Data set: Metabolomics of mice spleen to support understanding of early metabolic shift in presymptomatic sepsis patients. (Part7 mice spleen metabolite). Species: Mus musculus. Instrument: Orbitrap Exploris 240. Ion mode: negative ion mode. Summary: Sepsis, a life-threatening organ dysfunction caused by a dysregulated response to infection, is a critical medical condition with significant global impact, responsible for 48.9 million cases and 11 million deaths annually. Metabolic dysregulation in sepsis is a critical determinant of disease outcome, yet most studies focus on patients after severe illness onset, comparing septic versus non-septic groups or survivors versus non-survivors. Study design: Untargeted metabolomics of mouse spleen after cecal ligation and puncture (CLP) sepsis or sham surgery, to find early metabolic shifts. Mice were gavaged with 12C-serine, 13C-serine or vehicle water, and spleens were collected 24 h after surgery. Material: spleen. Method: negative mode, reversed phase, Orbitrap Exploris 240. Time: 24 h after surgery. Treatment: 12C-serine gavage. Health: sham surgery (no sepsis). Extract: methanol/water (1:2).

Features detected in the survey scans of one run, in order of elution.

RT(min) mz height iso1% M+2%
8.93 271.874 4.3e4 - -
8.93 778.710 3.7e4 - -
8.93 157.863 3.6e4 - -
8.94 134.895 1.3e5 - -
8.94 212.911 9.8e4 - -
8.94 600.008 6.1e4 - -
8.94 171.947 5.9e4 - -
8.94 511.963 4.8e4 - -
8.94 165.894 4.4e4 - -
8.94 209.919 4.1e4 - -
8.94 410.812 3.7e4 - -
8.94 259.872 3.6e4 - -
8.94 673.742 3.5e4 - -
8.94 390.873 3.5e4 - -
8.94 292.883 3.3e4 - -
8.95 396.146 9.2e4 - -
8.95 496.790 4.5e4 - -
8.95 223.951 3.6e4 - -
8.95 544.818 3.5e4 - -
8.95 216.870 3.4e4 - -
8.95 458.862 3.4e4 - -
8.95 357.922 3.2e4 - -
8.95 285.853 3.2e4 - -
8.96 447.144 1.2e5 - -
8.96 457.099 1.1e5 - -
8.96 661.062 8.0e4 - -
8.96 541.824 3.7e4 - -
8.96 221.842 3.2e4 - -
8.97 525.087 9.2e4 - -
8.97 593.075 8.3e4 - -
8.97 515.131 4.6e4 - -
8.97 184.890 4.2e4 - -
8.97 657.749 3.9e4 - -
8.97 251.938 3.7e4 - -
8.97 121.923 3.5e4 - -
8.98 556.720 4.0e4 - -
8.98 314.168 3.6e4 - -
8.98 624.755 3.3e4 - -
9.00 219.951 9.7e4 - -
9.00 126.874 4.2e4 - -
9.00 133.904 4.2e4 - -
9.00 305.870 3.7e4 - -
9.00 87.925 3.2e4 - -
9.00 355.850 3.2e4 - -
9.01 210.867 6.2e4 - -
9.01 672.780 3.6e4 - -
9.01 343.893 3.6e4 - -
9.01 323.169 3.5e4 - -
9.01 320.834 3.2e4 - -
9.02 223.901 9.0e4 - -
9.02 199.887 4.9e4 - -
9.03 407.879 3.3e4 - -
9.04 293.179 5.3e4 - -
9.04 669.749 3.8e4 - -
9.04 187.098 3.5e4 - -
9.05 418.130 1.4e5 - -
9.05 398.072 1.2e5 - -
9.05 400.069 8.1e4 - -
9.05 410.098 6.8e4 - -
9.05 431.107 6.5e4 - -
9.05 421.079 5.5e4 - -
9.05 263.866 4.3e4 - -
9.05 248.922 3.7e4 - -
9.05 152.978 3.7e4 - -
9.05 517.779 3.4e4 - -
9.05 327.906 3.3e4 - -
9.06 421.188 7.5e4 - -
9.06 489.175 6.2e4 - -
9.06 278.890 4.9e4 - -
9.06 492.167 4.8e4 - -
9.06 390.873 4.1e4 - -
9.06 518.164 3.8e4 - -
9.06 186.934 3.2e4 - -
9.07 482.138 1.3e5 - -
9.07 476.103 6.4e4 - -
9.07 550.125 6.1e4 - -
9.07 383.220 5.6e4 - -
9.07 417.208 5.1e4 - -
9.07 484.135 4.8e4 - -
9.07 508.135 4.6e4 - -
9.07 463.890 3.8e4 - -
9.07 499.130 3.7e4 - -
9.07 505.244 3.6e4 - -
9.07 221.842 3.6e4 - -
9.07 189.940 3.4e4 - -
9.07 204.897 3.3e4 - -
9.07 214.880 3.3e4 - -
9.08 514.148 1.4e5 23 -
9.08 738.022 6.7e4 - -
9.08 508.086 6.4e4 - -
9.08 455.188 6.3e4 - -
9.08 444.166 5.7e4 - -
9.08 480.140 5.7e4 - -
9.08 434.137 5.4e4 - -
9.08 593.099 5.0e4 - -
9.08 402.867 4.7e4 - -
9.08 510.083 3.9e4 - -
9.08 490.169 3.9e4 - -
9.08 102.957 3.5e4 - -
9.08 592.092 3.5e4 - -
9.09 224.909 4.3e4 - -
9.10 131.944 3.7e4 - -
9.10 114.949 3.7e4 - -
9.10 142.929 3.5e4 - -
9.10 290.890 3.2e4 - -
9.10 538.802 3.2e4 - -
9.12 175.961 4.7e4 - -
9.12 160.893 3.9e4 - -
9.12 124.891 3.8e4 - -
9.12 519.778 3.4e4 - -
9.13 488.779 3.8e4 - -
9.14 443.332 4.7e4 - -
9.14 793.690 3.4e4 - -
9.15 474.193 3.8e4 - -
9.16 223.901 1.2e5 - -
9.16 293.179 5.2e4 - -
9.16 187.889 4.3e4 - -
9.16 426.829 3.9e4 - -
9.16 320.834 3.6e4 - -
9.17 506.205 1.1e5 - -
9.17 669.750 4.1e4 - -
9.17 414.851 3.4e4 - -
9.17 271.874 3.3e4 - -
9.18 489.214 1.9e5 - -
9.18 557.202 1.0e5 - -
9.18 219.951 9.7e4 - -
9.18 567.157 6.1e4 - -
9.18 635.144 4.3e4 - -
9.18 342.854 4.3e4 - -
9.18 357.922 4.1e4 - -
9.18 468.816 3.4e4 - -
9.18 274.960 3.2e4 - -
9.18 538.826 3.1e4 - -
9.19 102.934 8.3e4 - -
9.19 416.150 4.8e4 - -
9.19 318.798 4.6e4 - -
9.19 327.906 3.6e4 - -
9.19 251.938 3.6e4 - -
9.19 522.777 3.5e4 - -
9.19 199.894 3.5e4 - -
9.19 394.817 3.2e4 - -
9.20 406.122 4.5e4 - -
9.20 149.004 4.3e4 - -
9.20 228.897 3.4e4 - -
9.20 184.890 3.3e4 - -
9.20 285.853 3.2e4 - -
9.20 404.954 3.2e4 - -
9.20 216.870 3.1e4 - -
9.21 271.228 3.9e4 - -
9.21 309.174 3.8e4 - -
9.21 489.826 3.5e4 - -
9.24 119.033 3.6e4 - -
9.24 318.872 3.4e4 - -
9.24 86.947 3.3e4 - -
9.25 402.066 7.4e4 - -
9.25 472.072 4.7e4 - -
9.25 297.925 4.6e4 - -
9.25 690.750 4.1e4 - -
9.26 421.078 1.9e5 14 33
9.26 418.130 1.5e5 - -
9.26 709.991 1.5e5 36 -
9.26 480.103 1.3e5 - -
9.26 373.204 1.2e5 - -
9.26 699.962 1.2e5 - -
9.26 520.162 9.9e4 - -
9.26 431.107 9.2e4 - -
9.26 564.061 7.8e4 - -
9.26 470.074 7.0e4 - -
9.26 434.049 5.6e4 - -
9.26 461.178 5.0e4 - -
9.26 447.093 4.9e4 - -
9.26 476.088 4.6e4 - -
9.26 701.960 4.5e4 - -
9.27 510.133 8.1e4 - -
9.27 436.046 7.0e4 - -
9.27 380.922 4.3e4 - -
9.27 533.139 3.2e4 - -
9.28 101.981 4.1e4 - -
9.28 445.093 3.8e4 - -
9.28 290.890 3.2e4 - -
9.28 398.887 3.1e4 - -
9.29 417.850 3.5e4 - -
9.29 539.826 3.4e4 - -
9.29 263.866 3.4e4 - -
9.29 333.865 3.2e4 - -
9.30 250.145 8.8e4 - -
9.30 598.854 4.9e4 - -
9.30 159.887 3.4e4 - -
9.31 371.292 7.6e4 - -
9.31 182.902 4.2e4 - -
9.32 624.755 4.1e4 - -
9.32 556.720 3.8e4 - -
9.32 117.000 3.4e4 - -
9.33 474.781 4.4e4 - -
9.33 517.780 3.5e4 - -
9.33 355.850 3.2e4 - -
9.35 171.947 5.6e4 - -
9.35 143.914 3.4e4 - -
9.35 271.874 3.4e4 - -
9.36 257.920 4.4e4 - -
9.36 530.792 3.3e4 - -
9.36 75.009 3.2e4 - -
9.37 206.855 5.1e4 - -
9.37 464.803 4.5e4 - -
9.37 130.984 3.1e4 - -
9.38 486.161 3.9e4 - -
9.38 238.858 3.7e4 - -
9.39 564.197 7.9e4 - -
9.39 570.211 4.6e4 - -
9.39 302.874 3.9e4 - -
9.40 485.167 7.5e4 - -
9.40 365.884 3.1e4 - -
9.41 494.192 1.2e5 30 -
9.41 361.167 7.3e4 - -
9.41 784.056 5.8e4 - -
9.41 507.170 5.3e4 - -
9.41 378.157 5.2e4 - -
9.41 288.936 4.3e4 - -
9.41 545.273 3.9e4 - -
9.41 444.879 3.9e4 - -
9.41 531.187 3.5e4 - -
9.41 233.890 3.4e4 - -
9.42 502.224 1.3e5 - -
9.42 518.143 5.1e4 - -
9.43 410.162 1.2e5 - -
9.43 461.159 1.2e5 - -
9.43 794.084 1.0e5 40 -
9.43 607.090 7.4e4 - -
9.43 529.147 5.0e4 - -
9.43 384.874 3.8e4 - -
9.43 648.154 3.5e4 - -
9.43 502.135 3.3e4 - -
9.44 471.115 1.2e5 - -
9.44 98.939 1.2e5 - -
9.44 241.914 8.7e4 - -
9.44 539.102 8.3e4 - -
9.44 83.931 7.8e4 - -
9.44 515.201 7.4e4 - -
9.44 520.140 6.7e4 - -
9.44 675.078 6.7e4 - -
9.44 554.169 5.8e4 - -
9.44 127.942 5.5e4 - -
9.44 338.874 5.4e4 - -
9.44 312.836 4.0e4 - -
9.44 390.872 3.6e4 - -
9.44 556.165 3.5e4 - -
9.44 574.226 3.5e4 - -
9.46 505.173 1.3e5 27 -
9.46 219.951 1.1e5 - -
9.46 102.934 8.8e4 - -
9.46 503.227 6.1e4 - -
9.46 457.298 6.0e4 - -
9.46 560.183 4.4e4 - -
9.46 149.004 4.2e4 - -
9.46 124.891 3.7e4 - -
9.46 407.879 3.5e4 - -
9.46 418.846 3.3e4 - -
9.47 535.807 3.1e4 - -
9.48 573.332 2.1e5 - -
9.49 158.893 3.1e4 - -
9.50 147.939 4.1e4 - -
9.50 136.906 3.4e4 - -
9.51 678.796 4.0e4 - -
9.51 673.742 3.8e4 - -
9.52 191.932 5.7e4 - -
9.52 464.803 4.6e4 - -
9.52 199.887 4.5e4 - -
9.52 263.866 3.7e4 - -
9.53 617.358 1.1e5 - -
9.53 426.829 4.1e4 - -
9.53 576.862 3.6e4 - -
9.53 189.940 3.4e4 - -
9.54 131.944 4.1e4 - -
9.54 223.951 3.8e4 - -
9.54 147.942 3.6e4 - -
9.54 414.851 3.5e4 - -
9.57 666.060 5.7e4 - -
9.57 121.923 3.8e4 - -
9.57 617.768 3.4e4 - -
9.57 181.907 3.3e4 - -
9.57 165.894 3.2e4 - -
9.58 661.385 8.2e4 - -
9.58 248.922 3.9e4 - -
9.58 187.097 3.3e4 - -
9.59 159.887 3.2e4 - -
9.60 212.921 5.0e4 - -
9.60 519.779 4.1e4 - -
9.61 705.411 6.8e4 - -
9.61 607.089 4.3e4 - -
9.61 556.720 3.8e4 - -
9.62 223.901 1.1e5 - -
9.62 172.894 4.4e4 - -
9.62 398.887 4.0e4 - -
9.63 256.867 4.9e4 - -
9.63 766.695 3.3e4 - -
9.63 260.902 3.2e4 - -
9.63 493.819 3.2e4 - -
9.64 324.908 3.9e4 - -
9.64 539.826 3.7e4 - -
9.64 305.870 3.7e4 - -
9.64 89.941 3.4e4 - -
9.66 132.923 3.6e4 - -
9.66 128.871 3.3e4 - -
9.66 204.974 3.2e4 - -
9.67 102.934 9.3e4 - -
9.67 330.899 4.2e4 - -
9.67 174.952 4.0e4 - -
9.67 114.949 3.8e4 - -
9.67 483.792 3.4e4 - -
9.69 176.949 3.6e4 - -
9.69 166.994 3.6e4 - -
9.70 744.784 4.1e4 - -
9.70 218.952 4.0e4 - -
9.70 344.864 3.3e4 - -
9.70 117.000 3.2e4 - -
9.71 221.842 3.2e4 - -
9.71 102.957 3.1e4 - -
9.72 216.870 3.5e4 - -
9.72 488.778 3.2e4 - -
9.74 669.750 3.5e4 - -
9.75 582.881 3.8e4 - -
9.75 654.805 3.7e4 - -
9.75 860.678 3.5e4 - -
9.76 346.864 4.7e4 - -
9.76 238.858 3.8e4 - -
9.76 393.172 3.4e4 - -
9.76 306.908 3.3e4 - -
9.77 200.859 1.1e5 - -
9.77 312.837 5.4e4 - -
9.77 285.853 5.1e4 - -
9.77 165.894 4.6e4 - -
9.77 790.695 3.8e4 - -
9.77 162.934 3.6e4 - -
9.77 284.878 3.5e4 - -
9.77 426.104 3.3e4 - -
9.78 223.901 1.1e5 - -
9.78 793.691 4.5e4 - -
9.78 417.849 3.8e4 - -
9.78 246.908 3.4e4 - -
9.80 214.880 4.0e4 - -
9.81 458.862 4.7e4 - -
9.82 657.749 5.1e4 - -
9.82 276.896 3.1e4 - -
9.84 594.838 3.7e4 - -
9.85 518.831 3.9e4 - -
9.85 385.163 3.4e4 - -
9.85 89.941 3.3e4 - -
9.85 131.935 3.3e4 - -
9.85 756.741 3.2e4 - -
9.86 288.936 4.4e4 - -
9.86 468.816 3.7e4 - -
9.86 101.981 3.7e4 - -
9.86 372.900 3.7e4 - -
9.86 403.849 3.4e4 - -
9.87 187.873 3.7e4 - -
9.88 233.890 3.7e4 - -
9.91 218.952 4.2e4 - -
9.91 141.936 3.4e4 - -
9.91 228.897 3.4e4 - -
9.92 348.839 3.9e4 - -
9.92 159.887 3.5e4 - -
9.92 318.872 3.2e4 - -
9.94 145.923 1.1e5 - -
9.94 474.193 4.6e4 - -
9.94 342.854 4.2e4 - -
9.94 171.947 4.1e4 - -
9.94 173.876 3.3e4 - -
9.95 390.873 4.8e4 - -
9.95 860.678 3.9e4 - -
9.95 355.850 3.6e4 - -
9.95 451.808 3.5e4 - -
9.95 133.904 3.5e4 - -
9.95 181.907 3.1e4 - -
9.96 679.705 3.7e4 - -
9.96 557.871 3.5e4 - -
9.97 212.921 4.6e4 - -
9.98 147.935 3.8e4 - -
9.98 756.741 3.7e4 - -
9.98 556.720 3.3e4 - -
9.98 342.824 3.2e4 - -
9.99 596.010 1.2e5 52 80
9.99 669.749 4.8e4 - -
9.99 156.895 3.8e4 - -
9.99 398.887 3.7e4 - -
9.99 251.915 3.3e4 - -
10.00 223.901 1.2e5 - -
10.00 219.951 1.0e5 - -
10.00 778.711 3.7e4 - -
10.00 189.940 3.2e4 - -
10.02 588.331 2.0e5 27 -
10.02 553.118 4.3e4 - -
10.02 165.894 4.3e4 - -
10.02 142.929 3.8e4 - -
10.02 202.929 3.8e4 - -
10.02 186.853 3.3e4 - -
10.03 564.331 8.7e4 - -
10.03 475.175 5.4e4 - -
10.03 507.876 4.2e4 - -
10.04 407.187 1.5e5 - -
10.04 485.131 6.3e4 - -
